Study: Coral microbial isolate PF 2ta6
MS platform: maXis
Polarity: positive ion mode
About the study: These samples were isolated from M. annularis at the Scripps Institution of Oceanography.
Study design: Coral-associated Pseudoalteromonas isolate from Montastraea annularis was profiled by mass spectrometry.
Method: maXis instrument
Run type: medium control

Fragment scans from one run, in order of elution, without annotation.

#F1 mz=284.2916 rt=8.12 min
```
213.185,100
201.189,94
282.197,87
282.284,85
247.241,83
243.128,77
190.150,68
109.097,49
211.086,43
265.254,43
```

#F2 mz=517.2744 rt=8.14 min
```
381.305,100
382.298,50
459.370,34
515.342,33
403.287,27
158.962,26
337.849,25
381.174,24
381.395,23
383.321,23
326.219,23
448.272,23
158.989,22
382.322,22
196.152,21
514.366,21
201.087,19
453.323,19
481.802,18
319.143,17
439.129,17
481.322,17
```

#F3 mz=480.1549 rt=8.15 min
```
439.128,100
441.127,64
442.129,14
381.302,11
442.143,9
440.135,9
441.190,8
410.313,8
440.276,8
140.141,7
125.127,6
252.038,6
336.169,6
341.311,6
242.979,6
349.203,6
439.227,6
166.025,5
404.190,5
435.362,5
477.409,5
119.131,5
```

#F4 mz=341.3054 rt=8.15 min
```
341.304,100
123.115,63
256.859,36
128.120,28
339.287,27
303.289,26
301.174,26
251.826,20
299.953,20
338.335,19
321.328,17
195.095,7
```

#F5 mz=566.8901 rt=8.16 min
```
430.911,100
388.272,66
226.950,60
395.222,53
362.921,50
483.213,48
387.776,45
533.365,45
158.958,44
294.947,44
365.154,44
214.115,43
387.266,43
524.007,43
310.303,41
363.007,38
532.360,38
435.167,37
565.332,37
564.557,36
283.263,35
362.957,35
```

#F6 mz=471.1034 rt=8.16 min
```
197.081,100
161.090,93
116.056,91
172.118,82
201.076,79
403.294,79
296.191,77
270.981,75
111.064,73
451.245,73
442.260,70
469.284,70
218.831,64
461.871,57
469.366,57
427.297,52
377.217,45
468.324,36
453.224,32
```

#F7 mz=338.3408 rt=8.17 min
```
338.343,100
321.317,77
```

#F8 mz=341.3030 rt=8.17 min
```
341.304,100
339.288,15
285.275,10
339.180,8
250.931,8
276.087,7
337.282,7
200.841,7
298.993,7
301.070,7
339.367,6
339.231,6
339.323,6
235.133,5
237.242,5
240.222,3
```

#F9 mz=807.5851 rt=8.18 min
```
381.295,100
449.279,53
415.192,32
382.305,30
361.205,26
451.203,26
242.929,22
775.495,21
449.353,21
235.878,21
417.189,20
312.011,19
453.270,19
583.406,18
773.509,18
803.699,18
807.596,17
219.175,17
745.513,17
341.252,16
447.100,16
529.409,16
```

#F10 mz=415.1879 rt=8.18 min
```
415.189,100
175.108,8
413.290,8
302.154,7
341.289,7
412.301,7
210.188,7
173.117,7
413.266,6
172.117,6
344.190,6
408.708,6
302.006,6
396.412,6
250.188,6
204.084,6
267.275,6
413.274,5
341.351,5
347.169,5
413.210,5
300.143,5
```

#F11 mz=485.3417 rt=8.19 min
```
485.338,100
309.162,17
483.263,16
482.365,16
107.065,15
333.205,15
447.245,15
443.192,14
380.398,13
443.259,13
482.448,13
483.288,13
195.137,13
255.106,13
416.320,13
465.295,13
483.348,13
483.401,13
326.168,11
412.220,11
129.052,11
443.134,11
```

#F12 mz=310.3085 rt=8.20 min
```
310.310,100
275.274,18
294.290,16
293.281,13
153.123,11
111.114,10
270.784,10
164.160,10
293.311,10
184.096,9
77.060,9
209.128,9
121.901,9
177.784,8
219.219,7
251.155,7
272.265,7
233.226,7
163.143,6
289.278,6
195.232,6
287.030,6
```

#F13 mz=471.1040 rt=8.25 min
```
471.107,100
289.181,18
226.106,16
467.805,15
200.960,15
322.181,15
131.161,14
469.122,14
339.199,13
469.277,13
311.152,13
469.346,12
172.116,12
431.121,12
431.695,11
114.934,10
376.264,10
377.318,10
360.345,10
444.170,9
329.160,9
453.691,9
```

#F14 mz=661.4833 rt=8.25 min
```
661.477,100
541.711,35
252.881,32
495.251,32
635.953,31
659.320,29
659.416,28
613.092,26
536.365,26
302.895,25
659.479,24
626.343,22
116.052,21
642.050,21
625.442,19
647.842,19
391.229,19
388.845,18
489.740,18
659.963,17
257.181,17
590.489,17
```

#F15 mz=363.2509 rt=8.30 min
```
149.026,100
226.949,30
158.964,27
265.202,26
268.280,23
361.332,22
77.874,21
360.375,19
361.357,19
227.996,17
226.794,15
128.100,13
242.846,13
```

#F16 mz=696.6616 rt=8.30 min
```
312.291,100
311.295,95
385.232,92
353.007,62
694.633,47
162.937,39
644.430,32
255.242,32
399.213,31
311.343,28
524.339,28
338.097,28
552.509,28
312.342,26
313.309,26
315.237,25
664.428,25
281.910,24
395.764,24
603.450,24
633.138,24
363.227,24
```

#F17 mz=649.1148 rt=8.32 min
```
649.124,100
306.167,52
294.947,47
447.919,42
442.883,40
242.920,39
609.502,39
620.394,37
158.964,35
311.931,34
294.131,32
438.167,30
515.146,28
616.330,27
647.446,27
287.152,26
465.171,26
630.528,26
141.003,25
647.148,25
592.495,24
388.111,22
```

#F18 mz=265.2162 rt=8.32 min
```
263.122,100
263.086,66
244.866,57
93.045,47
242.864,40
254.866,39
252.856,37
161.024,33
219.862,33
261.044,32
160.898,16
229.857,13
175.783,8
```

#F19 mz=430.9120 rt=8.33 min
```
226.949,100
399.717,29
428.375,24
392.054,21
313.298,20
415.173,19
227.963,19
362.249,18
362.923,18
374.334,18
410.426,18
399.332,15
221.173,14
158.964,14
360.144,13
387.223,13
428.330,13
429.331,13
429.371,13
294.930,12
415.368,11
321.182,8
```

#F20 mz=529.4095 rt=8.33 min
```
521.347,100
158.959,94
133.965,90
496.326,88
508.403,88
435.217,86
430.905,84
527.376,84
188.178,82
389.362,80
391.334,76
281.155,74
441.173,74
526.399,73
258.963,69
259.143,69
465.210,67
481.248,57
350.095,55
439.258,55
527.335,47
492.762,43
```

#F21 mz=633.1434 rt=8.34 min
```
633.147,100
631.443,91
430.908,61
226.951,38
310.307,27
430.979,23
598.396,22
362.922,21
498.894,20
249.155,19
307.152,19
567.272,19
598.883,19
107.085,18
158.958,18
586.441,18
598.842,18
624.307,18
631.357,18
432.922,17
631.497,17
233.037,17
```

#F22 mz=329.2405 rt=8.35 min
```
329.242,100
289.150,53
101.059,49
135.082,49
285.281,41
327.124,33
304.301,29
327.376,28
202.004,26
327.219,26
307.291,22
203.905,21
200.867,8
```

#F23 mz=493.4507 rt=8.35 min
```
493.457,100
490.795,38
320.861,35
434.247,35
457.246,32
261.140,29
471.401,28
307.218,26
424.888,26
180.987,24
288.923,24
256.266,24
385.237,24
491.293,24
141.997,23
175.106,22
227.207,22
218.931,22
360.310,19
491.390,19
286.943,17
483.982,17
```

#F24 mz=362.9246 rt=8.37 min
```
226.949,100
248.142,91
227.954,78
361.314,76
247.138,65
305.187,62
161.211,59
360.318,56
361.369,54
361.244,53
304.159,51
158.969,49
347.163,47
149.819,46
149.029,44
345.091,34
305.133,12
```

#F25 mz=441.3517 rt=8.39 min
```
441.351,100
329.244,24
398.185,22
295.354,20
136.928,19
201.999,18
438.256,17
330.287,15
304.767,14
226.944,14
262.908,14
379.263,14
397.230,14
344.992,13
399.265,12
209.949,12
371.175,11
238.270,11
306.895,8
439.347,8
439.655,8
439.180,6
```

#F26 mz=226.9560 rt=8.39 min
```
158.964,100
142.994,36
161.972,29
```

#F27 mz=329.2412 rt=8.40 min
```
329.246,100
286.284,68
289.144,55
291.186,33
285.342,33
250.274,31
285.285,28
263.144,27
327.215,26
287.965,23
311.293,22
312.251,21
326.381,21
219.187,20
142.056,4
```

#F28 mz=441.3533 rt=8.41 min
```
441.353,100
329.244,36
400.255,36
233.026,35
354.941,35
345.671,34
401.302,33
373.727,33
327.815,32
439.333,31
386.242,30
312.374,27
380.286,27
374.149,26
377.963,26
402.278,25
439.243,25
370.325,24
429.104,21
387.685,21
435.782,9
412.399,8
```

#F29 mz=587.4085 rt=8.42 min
```
554.382,100
543.419,76
329.174,67
554.861,59
226.953,58
394.006,58
212.770,53
460.334,53
538.669,52
560.455,52
304.111,48
584.371,45
352.301,43
449.258,43
171.020,42
278.027,42
365.367,42
554.282,42
475.443,41
554.745,41
249.149,40
585.407,40
```

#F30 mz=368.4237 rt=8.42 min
```
368.423,100
302.217,29
324.322,25
307.187,22
133.108,21
330.236,21
131.095,20
350.348,19
302.093,17
352.145,17
268.264,16
248.866,16
329.203,15
329.244,14
349.315,13
97.054,12
355.072,10
171.059,8
366.737,7
219.208,6
354.043,5
```

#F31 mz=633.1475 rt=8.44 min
```
633.149,100
362.928,60
158.962,56
430.910,46
226.947,43
629.437,34
107.094,30
554.306,30
598.895,28
498.993,25
363.948,24
598.437,24
246.170,23
631.344,23
313.884,22
582.568,22
631.571,22
498.895,22
630.480,21
631.239,21
144.088,21
568.378,21
```

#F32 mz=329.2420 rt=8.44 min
```
329.243,100
268.275,34
119.079,28
285.282,28
327.348,25
249.871,22
291.159,21
327.100,18
188.037,15
287.301,12
276.852,11
270.929,9
327.006,8
326.280,5
```

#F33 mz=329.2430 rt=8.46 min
```
329.247,100
286.288,26
313.267,24
177.827,23
259.143,22
267.272,20
304.295,17
268.264,17
327.190,16
286.317,15
327.379,14
327.247,13
324.845,11
327.215,8
317.685,7
145.893,5
```

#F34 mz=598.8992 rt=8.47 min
```
465.213,100
596.529,74
598.898,64
226.954,55
597.367,46
579.409,29
116.058,28
372.252,27
392.977,27
238.064,25
366.234,24
532.177,24
595.476,24
200.059,22
302.197,22
590.156,22
596.609,21
365.239,20
437.265,20
506.335,20
562.024,20
580.348,20
```

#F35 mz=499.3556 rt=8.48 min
```
499.356,100
161.092,43
226.951,32
90.976,31
130.165,31
457.123,29
227.957,26
496.315,26
480.293,25
429.009,24
434.201,23
160.087,22
362.166,20
362.909,20
432.360,19
497.199,19
264.939,19
430.906,19
465.939,17
496.490,14
160.916,14
236.807,14
```

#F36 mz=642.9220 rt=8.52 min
```
642.926,100
610.745,32
641.410,31
196.008,22
255.224,22
293.283,21
137.014,20
628.848,20
641.344,19
347.307,19
483.367,19
639.425,19
283.265,18
368.216,18
439.184,17
495.193,16
517.609,16
278.097,15
465.215,15
640.604,15
640.923,15
201.957,15
```

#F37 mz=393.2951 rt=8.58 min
```
393.300,100
329.242,14
231.036,8
149.023,7
364.737,7
327.010,7
319.257,6
350.792,6
389.857,6
386.199,5
352.809,5
362.344,5
391.228,5
372.824,4
177.991,4
351.429,4
388.320,3
390.969,3
281.169,2
307.686,2
318.029,1
205.940,1
```

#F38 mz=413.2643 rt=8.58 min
```
413.262,100
411.306,50
126.096,13
245.229,13
213.237,11
344.146,11
301.136,11
410.777,11
345.213,10
147.081,10
171.838,10
410.479,10
343.132,10
386.312,10
229.214,9
370.444,9
396.430,8
411.479,8
345.243,8
411.253,8
302.141,7
374.096,7
```

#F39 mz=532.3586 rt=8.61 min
```
532.359,100
530.383,28
465.219,27
368.269,16
499.339,14
327.222,14
529.383,14
227.945,13
441.236,13
252.992,13
220.183,12
397.265,12
529.292,12
195.087,12
201.096,12
219.096,12
479.658,12
530.298,12
435.520,11
495.344,11
501.202,11
90.978,11
```

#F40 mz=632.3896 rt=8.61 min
```
598.397,100
599.397,83
598.900,72
362.926,64
599.900,58
430.914,40
628.514,39
505.798,39
629.087,39
506.290,32
629.423,30
498.926,29
531.870,28
628.898,28
628.768,27
247.091,26
463.295,26
520.490,26
167.001,25
431.905,25
577.869,25
263.130,25
```

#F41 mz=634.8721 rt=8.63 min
```
598.395,100
362.925,50
598.890,49
226.951,44
430.919,42
430.954,37
597.909,31
598.942,30
544.114,27
599.923,27
90.980,24
631.438,24
444.185,24
498.887,23
587.969,22
633.082,22
598.984,21
158.997,21
363.932,21
599.870,21
599.404,20
243.019,19
```

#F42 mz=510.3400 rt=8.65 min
```
510.343,100
373.196,17
146.114,15
176.118,14
441.157,12
500.352,12
178.987,11
448.870,11
499.852,11
507.337,11
463.492,10
128.103,10
342.183,10
507.370,10
507.494,10
303.137,10
338.350,10
360.333,9
508.839,9
442.252,9
378.845,9
395.294,9
```

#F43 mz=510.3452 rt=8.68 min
```
510.348,100
499.367,8
359.266,6
373.723,5
503.515,5
336.761,5
226.944,5
507.360,5
351.693,4
508.758,4
272.193,4
443.315,4
508.340,4
508.493,4
399.905,3
397.229,3
485.257,3
498.397,3
317.136,3
507.933,3
242.914,3
452.869,3
```

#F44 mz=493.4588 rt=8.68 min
```
493.460,100
151.148,23
456.167,22
199.093,20
489.950,19
270.329,18
325.225,18
455.102,18
327.290,17
358.140,17
135.116,16
133.844,16
206.854,16
226.954,16
334.342,16
436.521,15
195.221,15
456.133,15
477.731,15
457.136,14
491.351,14
395.305,14
```

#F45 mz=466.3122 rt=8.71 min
```
259.822,100
401.277,91
464.318,89
184.890,82
428.330,80
464.355,78
367.190,75
428.301,73
430.920,73
460.270,65
347.218,64
463.316,64
411.246,62
419.385,60
319.221,58
133.977,56
427.223,44
464.237,44
451.038,36
463.847,25
```

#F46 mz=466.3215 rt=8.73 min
```
466.319,100
463.441,8
464.241,8
144.068,8
371.094,8
226.947,8
330.181,7
283.806,7
425.352,7
464.331,7
125.100,6
133.961,6
224.181,6
333.231,6
134.092,6
430.910,6
459.942,5
329.225,5
399.146,5
427.269,5
411.281,5
216.914,4
```

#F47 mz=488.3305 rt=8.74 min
```
488.333,100
171.929,7
486.342,7
148.983,6
408.013,6
374.734,6
351.194,5
446.439,5
122.096,5
158.964,5
483.288,5
486.274,5
352.888,5
270.990,4
286.859,4
121.101,4
311.861,4
486.436,4
320.260,4
418.437,4
486.133,4
226.944,4
```

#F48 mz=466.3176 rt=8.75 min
```
466.317,100
329.247,9
464.306,8
242.942,7
463.288,7
185.077,7
463.771,7
329.106,7
430.287,7
133.088,6
226.941,6
443.206,6
212.049,5
414.837,5
411.265,5
229.139,5
463.357,5
463.094,5
425.278,4
463.325,4
295.152,4
357.726,4
```

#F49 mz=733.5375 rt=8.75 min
```
733.544,100
393.294,97
394.314,55
730.513,33
729.518,30
229.085,19
226.962,18
430.922,18
261.179,16
686.829,16
132.989,16
156.811,16
318.061,15
371.140,15
298.908,15
395.320,15
715.076,15
729.999,15
709.372,15
709.456,15
459.861,14
731.590,14
```

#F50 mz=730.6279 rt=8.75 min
```
393.298,100
728.500,92
728.995,63
394.291,54
686.250,51
686.214,43
727.445,37
401.083,31
670.209,29
482.056,26
329.199,24
169.086,24
487.120,23
630.949,23
242.928,22
524.825,22
680.948,22
238.024,21
692.641,21
330.261,21
705.780,21
120.941,20
```

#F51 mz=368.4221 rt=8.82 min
```
368.425,100
244.074,9
354.170,8
301.212,8
351.324,8
325.321,7
252.881,7
357.959,7
324.329,6
285.157,6
241.055,6
176.115,6
269.193,5
306.177,5
228.843,5
232.104,3
329.246,2
```

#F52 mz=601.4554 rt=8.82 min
```
226.952,100
565.394,63
145.916,53
599.018,51
599.349,51
557.477,48
435.312,47
206.080,45
291.925,45
425.363,45
468.888,45
583.051,45
598.405,44
243.944,43
362.928,43
393.958,43
456.256,43
210.078,42
307.142,39
465.229,37
556.911,37
599.402,37
```

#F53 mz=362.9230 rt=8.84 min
```
226.952,100
360.323,46
158.963,43
361.323,38
361.260,25
261.028,22
110.044,20
188.045,19
227.981,18
337.783,18
361.337,18
361.194,16
361.347,14
353.676,13
243.156,13
348.130,13
259.985,11
361.328,10
269.291,5
```

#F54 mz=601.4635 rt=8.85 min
```
601.464,100
571.025,35
213.104,29
598.905,27
233.907,27
509.839,26
566.898,26
257.152,25
558.486,25
226.971,24
537.396,24
301.205,23
213.020,23
330.011,23
584.344,22
362.931,22
465.240,22
537.152,22
324.207,21
196.975,21
263.140,21
263.162,21
```

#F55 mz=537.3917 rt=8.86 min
```
537.398,100
474.109,40
471.098,28
521.126,28
505.222,22
535.487,21
473.090,19
535.334,19
501.025,17
518.126,17
472.293,17
466.254,16
140.139,15
172.112,15
352.795,15
400.840,14
380.217,12
396.287,12
426.165,12
457.345,11
469.178,11
223.064,10
```

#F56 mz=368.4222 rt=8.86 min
```
368.423,100
241.056,10
366.273,10
179.994,7
329.250,7
200.997,7
366.098,6
284.091,6
344.187,6
365.345,6
298.970,5
366.376,5
366.299,5
159.914,4
328.194,4
267.776,3
```

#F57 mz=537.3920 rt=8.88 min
```
537.398,100
535.477,17
508.037,16
200.014,15
441.295,13
491.995,13
500.767,12
498.882,12
285.329,11
281.253,11
515.716,11
230.921,10
426.805,10
215.050,10
226.956,10
491.872,10
535.329,10
330.945,9
359.202,9
405.952,9
473.107,9
534.598,9
```

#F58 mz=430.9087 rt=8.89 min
```
226.952,100
362.932,21
360.319,14
427.726,14
158.968,14
365.102,12
429.368,11
294.920,11
428.281,11
429.329,10
359.391,10
311.294,10
428.162,10
429.183,10
246.217,9
395.187,9
120.077,9
159.966,9
428.717,8
310.283,8
222.206,8
428.376,8
```

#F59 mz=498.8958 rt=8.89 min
```
226.949,100
430.914,35
294.946,23
497.280,13
495.331,13
235.119,12
362.923,12
162.938,12
259.018,12
329.131,12
318.263,11
494.530,11
367.027,10
497.338,10
362.776,10
403.029,10
217.108,9
226.995,9
227.956,9
210.985,9
496.327,9
497.129,9
```

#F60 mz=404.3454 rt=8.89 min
```
377.264,100
402.372,100
251.808,96
303.155,96
331.245,92
260.014,90
294.944,90
339.158,90
250.183,86
226.953,84
388.751,84
220.866,82
402.275,76
398.959,71
200.949,53
216.081,53
337.199,51
400.363,35
345.749,29
399.782,25
301.938,12
```

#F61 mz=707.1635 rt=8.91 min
```
705.500,100
311.201,70
669.477,67
158.972,59
697.789,58
704.523,58
672.449,55
226.949,54
295.114,52
430.926,52
672.702,50
636.003,49
704.027,48
240.256,47
480.128,47
556.845,47
686.797,47
703.487,47
294.944,42
337.100,42
467.117,42
215.870,41
```

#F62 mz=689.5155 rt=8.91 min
```
689.523,100
687.120,20
311.310,16
687.477,15
362.916,13
226.950,12
667.779,11
297.273,10
668.130,10
137.130,10
367.159,9
687.944,9
227.936,9
488.868,9
453.203,8
215.146,8
296.109,8
687.167,8
158.992,8
686.434,8
460.351,8
587.082,7
```

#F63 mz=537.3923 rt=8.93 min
```
537.394,100
473.106,18
535.461,10
512.748,8
474.082,8
534.332,7
481.091,6
502.275,6
512.685,6
512.991,6
534.849,6
471.104,6
121.094,5
367.133,5
515.760,5
355.128,5
497.380,5
223.250,5
244.982,5
336.924,5
436.030,5
314.743,5
```
